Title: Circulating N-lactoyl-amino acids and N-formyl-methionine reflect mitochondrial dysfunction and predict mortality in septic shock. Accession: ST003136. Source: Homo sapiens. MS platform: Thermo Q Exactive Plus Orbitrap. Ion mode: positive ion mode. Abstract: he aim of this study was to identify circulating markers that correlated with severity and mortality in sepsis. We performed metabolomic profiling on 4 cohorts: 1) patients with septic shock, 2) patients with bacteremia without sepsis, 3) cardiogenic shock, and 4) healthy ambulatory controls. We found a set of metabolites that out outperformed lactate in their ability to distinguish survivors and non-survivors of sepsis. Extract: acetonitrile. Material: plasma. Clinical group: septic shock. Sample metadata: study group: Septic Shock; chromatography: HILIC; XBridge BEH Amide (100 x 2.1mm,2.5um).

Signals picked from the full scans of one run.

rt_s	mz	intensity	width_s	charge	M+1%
393	251.100	6.2e5	20	-	-
393	262.888	5.9e5	5	-	-
393	230.116	4.6e5	6	-	-
393	284.870	3.4e5	5	-	-
393	274.092	3.2e5	6	-	-
393	552.190	2.7e5	6	1	19
393	306.852	2.6e5	5	-	-
393	238.092	1.8e5	7	-	-
393	454.156	1.6e5	6	-	-
393	106.050	1.5e5	10	-	-
393	656.201	1.5e5	5	-	-
393	183.965	1.4e5	5	-	-
393	456.999	1.3e5	5	-	-
393	435.017	1.3e5	5	-	-
393	180.895	1.2e5	6	-	-
393	146.980	9.6e4	16	-	-
393	346.844	9.1e4	5	-	-
394	244.129	4.4e5	6	1	8
394	286.140	2.9e5	11	-	-
394	261.108	2.4e5	7	-	-
394	144.982	2.2e5	15	-	-
394	231.098	1.9e5	6	-	-
394	102.055	1.8e5	30	-	-
394	100.112	1.7e5	19	-	-
394	267.074	1.2e5	6	-	-
396	88.076	3.8e5	19	-	-
396	75.055	3.3e5	18	-	-
396	527.159	3.1e5	6	1	22
396	247.129	1.1e5	5	-	-
396	243.098	9.0e4	7	-	-
397	122.081	8.2e5	16	1	4
397	302.135	1.7e5	7	-	-
397	365.174	1.6e5	6	-	-
398	162.076	3.0e5	10	-	-
398	241.130	2.7e5	4	-	-
398	221.077	2.0e5	5	-	-
398	233.113	1.8e5	5	-	-
399	351.159	8.8e5	7	-	-
399	127.050	1.8e5	4	-	-
399	133.068	1.0e5	5	-	-
399	128.071	9.0e4	22	-	-
401	129.066	1.0e6	16	-	-
401	159.076	9.7e5	15	-	-
401	86.060	4.5e5	4	-	-
401	101.071	2.0e5	72	-	-
401	175.071	1.0e5	18	-	-
402	351.150	1.4e6	6	-	-
402	645.118	1.2e6	12	1	19
402	915.227	1.1e6	5	1	60
402	292.762	4.2e5	6	-	-
402	77.800	3.8e5	5	-	-
402	134.045	2.2e5	12	-	-
402	101.047	2.2e5	8	-	-
402	124.037	1.8e5	8	-	-
402	203.103	1.6e5	9	-	-
402	85.076	1.4e5	15	-	-
402	679.055	1.4e5	8	-	-
402	217.082	1.1e5	16	-	-
403	953.173	1.9e6	5	1	34
403	991.120	1.6e6	6	1	46
403	114.055	1.4e6	6	-	-
403	665.075	1.4e6	5	1	26
403	371.075	1.3e6	6	-	-
403	331.547	1.1e6	6	-	-
403	73.273	1.1e6	7	-	-
403	88.039	1.0e6	7	-	-
403	287.054	1.0e6	6	-	-
403	390.082	7.7e5	6	-	-
403	661.583	7.5e5	5	-	-
403	175.031	7.4e5	5	-	-
403	498.060	7.0e5	3	-	-
403	627.127	6.1e5	5	-	-
403	376.063	5.4e5	3	-	-
403	82.759	4.4e5	6	-	-
403	146.044	3.8e5	6	-	-
403	73.399	2.4e5	5	-	-
403	176.055	2.3e5	6	-	-
403	73.524	2.2e5	6	-	-
403	73.563	2.2e5	3	-	-
403	145.097	2.0e5	10	-	-
403	638.101	1.7e5	8	-	-
403	75.946	1.2e5	10	-	-
404	349.054	9.9e5	6	-	-
404	166.026	8.6e5	6	-	-
404	328.082	5.5e5	5	-	-
404	339.036	5.1e5	8	-	-
404	307.114	4.9e5	8	-	-
404	507.055	4.5e5	6	-	-
404	369.001	3.9e5	13	-	-
404	205.082	2.3e5	18	-	-
404	350.020	1.9e5	12	-	-
404	676.046	1.8e5	12	-	-
405	203.139	5.4e5	12	-	-
405	83.060	3.7e5	26	-	-
405	683.064	3.6e5	13	-	-
405	119.085	1.0e5	19	-	-
408	276.196	9.0e4	52	-	-
409	171.169	4.3e5	25	-	-
409	393.057	3.4e5	9	-	-
409	86.096	3.0e5	87	-	-
